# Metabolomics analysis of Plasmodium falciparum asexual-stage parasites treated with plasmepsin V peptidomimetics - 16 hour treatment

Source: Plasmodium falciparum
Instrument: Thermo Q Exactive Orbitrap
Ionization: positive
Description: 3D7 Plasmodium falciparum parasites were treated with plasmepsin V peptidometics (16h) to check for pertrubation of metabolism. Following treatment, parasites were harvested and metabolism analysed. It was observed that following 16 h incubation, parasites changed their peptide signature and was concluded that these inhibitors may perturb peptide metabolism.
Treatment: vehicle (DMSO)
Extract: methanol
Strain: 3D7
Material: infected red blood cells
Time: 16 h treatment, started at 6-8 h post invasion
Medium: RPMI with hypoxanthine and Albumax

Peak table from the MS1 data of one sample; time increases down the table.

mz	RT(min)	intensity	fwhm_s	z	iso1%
340.190	2.09	3.9e4	11	-	-
342.244	2.09	3.6e4	7	-	-
227.138	2.09	3.5e4	11	-	-
748.330	2.13	5.5e4	6	-	-
864.783	2.13	5.2e4	10	-	-
499.828	2.13	4.5e4	15	-	-
707.809	2.13	4.2e4	10	-	-
804.753	2.13	4.1e4	6	-	-
686.330	2.13	3.5e4	3	-	-
979.764	2.14	7.0e4	14	-	-
760.790	2.16	7.5e4	40	-	-
1011.267	2.16	4.4e4	10	-	-
348.773	2.16	3.9e4	15	-	-
433.883	2.16	3.8e4	15	-	-
231.124	2.16	3.7e4	10	-	-
958.284	2.16	3.5e4	19	-	-
128.970	2.17	5.7e4	9	-	-
128.937	2.17	4.6e4	9	-	-
1095.748	2.17	3.4e4	6	-	-
948.768	2.19	6.5e4	8	-	-
801.311	2.19	5.0e4	18	-	-
365.206	2.19	3.6e4	9	-	-
435.854	2.20	5.7e4	17	-	-
1200.713	2.22	4.7e4	10	-	-
1001.746	2.24	3.4e4	10	-	-
1178.732	2.25	6.7e4	4	-	-
874.302	2.25	3.8e4	13	2	80
170.950	2.25	3.5e4	13	-	-
696.818	2.28	5.7e4	21	-	-
340.302	2.28	5.4e4	6	-	-
276.196	2.28	5.2e4	29	-	-
1273.698	2.28	5.1e4	6	-	-
352.754	2.28	5.0e4	15	-	-
1022.257	2.28	3.7e4	17	-	-
185.042	2.30	3.9e4	7	-	-
528.888	2.32	5.0e4	11	-	-
257.149	2.32	3.4e4	12	-	-
885.293	2.35	5.6e4	18	-	-
128.972	2.35	4.0e4	10	-	-
517.865	2.36	4.9e4	8	-	-
317.172	2.36	4.3e4	10	-	-
444.874	2.36	3.7e4	11	-	-
340.315	2.36	3.5e4	10	-	-
163.075	2.36	3.4e4	8	-	-
100.112	2.38	6.2e4	18	-	-
675.338	2.38	4.5e4	10	-	-
791.789	2.38	3.5e4	10	-	-
519.835	2.38	3.3e4	6	-	-
1180.706	2.38	3.3e4	11	-	-
1011.766	2.39	5.7e4	10	-	-
1262.710	2.39	4.3e4	27	-	-
340.226	2.43	5.7e4	8	-	-
790.321	2.43	5.3e4	4	2	64
1158.720	2.44	4.9e4	9	-	-
327.008	2.44	4.7e4	16	-	-
452.359	2.44	4.1e4	10	-	-
969.274	2.44	4.0e4	13	-	-
453.277	2.46	5.5e4	64	-	-
413.790	2.46	4.2e4	6	-	-
896.283	2.46	3.6e4	3	-	-
1095.247	2.46	3.4e4	10	-	-
723.473	2.47	5.4e4	26	-	-
528.854	2.47	4.6e4	11	-	-
128.966	2.49	3.9e4	7	-	-
959.755	2.51	3.4e4	6	-	-
128.962	2.52	6.9e4	61	-	-
128.936	2.54	7.5e4	6	-	-
373.232	2.54	6.4e4	11	-	-
541.818	2.54	3.7e4	9	-	-
257.099	2.57	8.0e4	181	-	-
100.112	2.57	6.8e4	23	-	-
833.782	2.57	5.5e4	9	-	-
1063.748	2.59	6.0e4	67	-	-
128.971	2.60	6.0e4	10	-	-
340.225	2.62	5.4e4	9	-	-
331.755	2.63	9.7e4	4	-	-
193.143	2.63	3.3e4	33	-	-
1147.728	2.65	5.6e4	24	-	-
497.855	2.66	4.8e4	12	-	-
207.124	2.66	4.2e4	7	-	-
381.878	2.66	3.8e4	10	-	-
764.737	2.66	3.3e4	22	-	-
864.784	2.68	4.8e4	22	-	-
885.293	2.71	4.9e4	6	-	-
349.264	2.71	4.2e4	18	-	-
487.869	2.71	3.9e4	29	-	-
549.868	2.73	5.7e4	60	-	-
843.801	2.73	4.8e4	13	-	-
947.793	2.73	4.2e4	22	-	-
720.773	2.74	4.1e4	23	-	-
927.783	2.74	3.7e4	19	-	-
130.966	2.76	8.4e4	9	-	-
340.302	2.76	5.9e4	11	-	-
948.767	2.76	5.2e4	14	-	-
748.328	2.78	7.2e4	10	-	-
1242.701	2.78	5.5e4	17	-	-
381.903	2.78	4.8e4	28	-	-
276.914	2.78	3.7e4	13	-	-
195.122	2.81	5.4e4	50	-	-
759.320	2.81	4.8e4	18	-	-
